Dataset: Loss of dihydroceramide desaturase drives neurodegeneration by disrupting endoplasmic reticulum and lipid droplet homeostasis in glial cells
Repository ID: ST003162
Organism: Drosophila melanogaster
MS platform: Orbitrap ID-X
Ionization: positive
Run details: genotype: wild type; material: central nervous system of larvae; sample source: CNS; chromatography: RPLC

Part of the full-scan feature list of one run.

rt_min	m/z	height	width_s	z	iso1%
1.53	333.131	4.4e4	6	-	-
1.53	282.191	4.3e4	9	-	-
1.53	472.811	4.2e4	13	-	-
1.53	1053.721	4.1e4	4	-	-
1.54	289.105	4.9e4	6	-	-
1.54	868.553	4.6e4	5	-	-
1.54	527.866	3.9e4	7	-	-
1.54	259.115	3.9e4	7	-	-
1.55	223.154	5.0e4	6	-	-
1.56	1051.715	1.5e5	6	1	68
1.56	358.259	1.0e5	6	-	-
1.56	567.364	9.2e4	5	1	28
1.56	312.238	8.7e4	5	-	-
1.56	398.788	8.2e4	6	2	39
1.56	460.254	8.0e4	5	1	21
1.56	253.239	7.9e4	9	1	17
1.56	230.081	5.6e4	6	-	-
1.56	635.367	5.6e4	2	1	56
1.56	356.868	4.9e4	12	-	-
1.56	306.206	4.7e4	4	-	-
1.56	757.448	4.1e4	6	1	61
1.57	225.207	1.5e5	14	1	15
1.57	238.201	6.2e4	6	-	-
1.59	330.200	4.0e4	4	1	21
1.59	221.074	4.0e4	7	-	-
1.61	316.238	1.1e5	5	1	17
1.61	204.059	8.2e4	6	-	-
1.61	340.894	7.1e4	17	-	-
1.61	513.809	5.5e4	3	2	66
1.61	391.011	3.8e4	2	-	-
1.62	419.775	2.4e5	3	2	46
1.62	362.876	1.1e5	21	-	-
1.62	838.542	9.7e4	3	1	49
1.62	289.141	9.0e4	3	1	18
1.62	307.207	8.3e4	2	2	33
1.62	649.383	6.8e4	2	1	26
1.62	462.242	5.8e4	6	1	31
1.62	414.249	2.0e5	3	1	20
1.64	334.238	3.2e5	4	1	21
1.64	574.286	1.2e5	4	1	29
1.65	1065.730	8.1e4	4	1	59
1.65	632.801	5.1e4	21	-	-
1.65	428.228	4.5e4	3	1	28
1.66	434.855	1.4e5	23	-	-
1.66	456.837	1.2e5	21	-	-
1.66	355.915	8.4e4	4	3	48
1.66	576.369	7.3e4	5	2	66
1.66	412.873	7.0e4	23	-	-
1.66	560.822	4.4e4	18	-	-
1.66	294.861	4.2e4	4	3	51
1.67	699.406	1.1e5	4	1	43
1.67	478.819	5.6e4	26	-	-
1.67	743.433	4.9e4	4	1	51
1.68	331.209	2.5e5	5	1	16
1.68	347.183	5.6e4	4	1	19
1.69	309.227	1.1e5	5	1	14
1.69	354.285	6.7e4	4	1	26
1.70	226.180	5.2e4	4	1	16
1.71	462.845	9.4e4	21	-	-
1.71	623.360	4.1e4	4	2	66
1.71	251.185	2.4e5	3	1	13
1.71	289.141	5.0e4	3	-	-
1.72	296.243	2.7e5	3	1	15
1.72	207.159	1.2e5	3	1	14
1.72	252.217	1.2e5	3	1	15
1.72	229.141	5.5e4	3	-	-
1.74	269.136	1.6e5	4	1	12
1.75	292.212	1.6e5	4	1	15
1.75	598.374	1.2e5	4	1	39
1.76	315.178	4.2e4	3	-	-
1.77	273.102	2.7e5	3	1	20
1.77	610.819	6.1e4	21	-	-
1.78	384.296	4.1e4	4	1	24
1.79	389.251	8.7e4	4	1	18
1.79	588.837	4.8e4	20	-	-
1.79	412.327	4.0e4	4	1	28
1.79	254.081	4.0e4	3	-	-
1.82	622.445	4.3e4	4	2	66
1.82	600.432	4.0e4	4	2	77
1.83	578.419	5.2e4	4	2	58
1.83	556.406	4.8e4	4	2	58
1.86	374.217	4.9e4	4	1	20
1.88	228.196	2.5e5	6	1	16
1.88	638.809	9.0e4	15	-	-
1.88	475.067	8.5e4	4	1	24
1.88	266.989	4.4e4	4	-	-
1.89	267.001	2.9e5	6	1	12
1.89	440.863	2.2e5	21	1	3
1.89	616.827	1.3e5	17	-	-
1.89	442.337	6.4e4	4	1	19
1.89	206.077	6.0e4	3	-	-
1.89	206.079	4.8e4	4	-	-
1.89	249.106	4.0e4	4	-	-
1.89	660.791	3.9e4	18	-	-
1.90	407.136	1.6e5	3	1	24
1.91	249.069	1.0e5	4	1	14
1.91	263.121	6.4e4	4	1	16
1.92	221.074	1.6e5	4	1	12
1.92	203.064	1.1e5	4	1	15
1.92	328.285	6.0e4	3	-	-
1.92	636.432	5.1e4	4	1	33
1.92	651.466	5.0e4	4	2	76
1.92	620.437	4.6e4	2	1	29
1.92	271.123	4.2e4	3	1	25
1.92	540.377	3.9e4	10	2	96
1.93	581.811	2.6e5	2	-	-
1.93	896.584	2.6e5	3	1	49
1.93	548.379	2.5e5	4	1	35
1.93	592.406	1.4e5	3	1	32
1.93	226.217	1.3e5	5	1	17
1.93	603.793	9.5e4	2	-	-
1.93	576.411	9.2e4	4	1	31
1.93	607.440	7.6e4	4	2	72
1.93	430.244	7.3e4	4	1	22
1.93	629.453	7.3e4	4	2	70
1.93	301.199	6.8e4	4	-	-
1.93	625.775	5.0e4	2	-	-
1.93	427.829	4.2e4	9	-	-
1.94	441.788	4.7e4	3	2	74
1.95	316.212	1.5e5	5	1	16
1.95	217.105	1.5e5	2	-	-
1.95	261.131	1.4e5	4	-	-
1.95	239.149	9.8e4	4	-	-
1.95	202.180	8.0e4	5	-	-
1.95	509.309	5.8e4	4	1	28
1.95	277.105	5.7e4	3	-	-
1.95	284.207	4.7e4	5	-	-
1.95	525.283	3.8e4	4	-	-
1.96	532.384	2.4e5	5	1	33
1.96	279.093	1.3e5	6	1	19
1.96	541.400	7.2e4	4	2	77
1.96	563.413	7.0e4	5	2	55
1.96	585.426	6.3e4	6	2	75
1.97	712.406	4.9e4	4	-	-
1.99	460.327	2.7e5	4	1	25
1.99	444.332	2.0e5	3	1	21
1.99	519.387	7.1e4	4	2	47
1.99	656.215	5.5e4	3	-	-
1.99	497.374	5.0e4	5	-	-
1.99	628.184	3.9e4	3	-	-
1.99	502.316	2.0e5	5	1	33
1.99	380.264	1.9e5	3	1	20
1.99	352.233	1.7e5	3	1	16
1.99	491.796	1.1e5	5	2	55
1.99	488.301	8.9e4	2	1	28
1.99	210.134	7.7e4	9	-	-
1.99	531.408	7.0e4	2	1	28
1.99	416.301	7.0e4	3	1	26
1.99	516.332	6.3e4	2	1	36
1.99	326.209	4.2e4	3	-	-
2.00	1166.749	2.2e5	6	-	-
2.00	297.106	1.3e5	3	1	17
2.00	561.364	1.2e5	8	2	66
2.00	749.398	1.1e5	3	1	41
2.00	445.971	9.7e4	8	-	-
2.00	428.037	8.1e4	13	1	15
2.00	982.584	4.4e4	4	-	-
2.00	508.003	4.0e4	13	-	-
2.03	389.254	3.1e5	5	3	65
2.03	581.811	1.4e5	2	-	-
2.03	274.274	8.9e4	5	1	17
2.03	500.379	8.8e4	5	1	28
2.04	513.809	6.8e4	4	2	63
2.04	448.291	6.6e4	11	-	-
2.04	746.526	4.6e4	4	2	52
2.04	503.695	4.0e4	3	3	73
2.04	724.513	3.9e4	5	2	87
2.04	1165.746	3.1e5	6	-	-
2.04	246.243	1.5e5	4	1	14
2.04	667.950	1.4e5	12	1	40
2.04	445.636	1.0e5	13	-	-
2.04	332.331	8.3e4	12	-	-
2.04	1167.752	7.5e4	5	1	28
2.04	588.838	4.6e4	14	-	-
2.04	528.411	4.0e4	7	1	37
2.04	660.489	4.0e4	13	1	49
2.04	474.344	3.9e4	5	-	-
2.05	680.487	8.2e4	5	2	75
2.05	702.500	7.0e4	4	2	83
2.06	228.269	9.0e4	4	-	-
2.06	658.975	7.2e4	5	-	-
2.06	228.232	5.6e4	5	1	19
2.06	341.089	7.4e4	5	1	22
2.08	366.249	1.1e5	4	1	17
2.08	658.474	1.1e5	5	1	35
2.08	394.295	8.6e4	8	-	-
2.08	285.290	4.0e4	4	-	-
2.08	636.461	1.2e5	5	2	69
2.08	628.184	5.1e4	5	1	36
2.09	394.280	1.9e5	3	1	21
2.09	592.434	1.1e5	5	2	76
2.09	262.074	5.3e4	4	-	-
2.09	271.917	4.8e4	2	-	-
2.09	263.082	4.1e4	4	-	-
2.10	614.447	1.1e5	6	2	73
2.10	656.215	1.0e5	5	1	38
2.11	504.382	4.8e4	5	2	64
2.11	570.923	5.3e4	6	-	-
2.12	548.910	5.7e4	6	2	40
2.13	526.395	6.3e4	5	2	64
